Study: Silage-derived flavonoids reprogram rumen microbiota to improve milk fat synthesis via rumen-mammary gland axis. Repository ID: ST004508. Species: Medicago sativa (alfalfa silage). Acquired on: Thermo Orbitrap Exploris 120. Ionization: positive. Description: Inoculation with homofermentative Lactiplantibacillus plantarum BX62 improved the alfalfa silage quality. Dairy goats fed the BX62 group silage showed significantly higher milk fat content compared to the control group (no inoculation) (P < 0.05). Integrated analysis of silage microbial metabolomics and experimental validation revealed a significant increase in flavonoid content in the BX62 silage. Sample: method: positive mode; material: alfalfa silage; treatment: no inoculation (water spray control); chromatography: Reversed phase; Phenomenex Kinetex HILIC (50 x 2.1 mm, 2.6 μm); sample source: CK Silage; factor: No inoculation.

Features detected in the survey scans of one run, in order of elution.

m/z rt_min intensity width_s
597.4582 4.62 3.6e6 3
389.2664 4.62 3.5e6 3
356.3158 4.62 2.8e6 4
249.2211 4.62 2.6e6 3
377.2672 4.62 1.9e6 11
312.2525 4.62 1.2e6 8
103.0864 4.62 6.9e6 2
76.0392 4.62 5.3e6 2
74.0600 4.62 3.0e6 2
517.3621 4.62 2.5e6 4
495.3800 4.62 2.3e6 4
101.0707 4.62 1.8e6 3
435.2716 4.62 1.7e6 7
643.4184 4.62 1.7e6 9
716.5525 4.63 2.1e6 4
344.3159 4.63 2.0e6 4
553.2807 4.63 1.9e6 4
526.3947 4.63 1.6e6 3
423.3095 4.63 1.3e6 7
378.2996 4.63 1.3e6 3
310.2374 4.64 7.8e6 7
409.2737 4.64 1.7e6 5
396.3108 4.64 1.7e6 4
721.5076 4.64 1.7e6 4
237.1846 4.64 1.5e6 3
455.3528 4.64 1.4e6 7
203.1792 4.64 2.6e6 3
457.3677 4.64 1.8e6 3
309.2787 4.65 6.8e6 4
657.3975 4.65 2.8e6 4
635.4148 4.65 2.5e6 4
354.2629 4.65 2.1e6 3
441.3728 4.65 2.0e6 5
483.3802 4.65 1.6e6 6
497.3441 4.65 1.5e6 3
811.4469 4.66 3.3e6 5
617.4041 4.66 2.0e6 4
322.2362 4.66 1.6e6 6
453.3688 4.66 1.6e6 4
323.2216 4.66 6.8e6 2
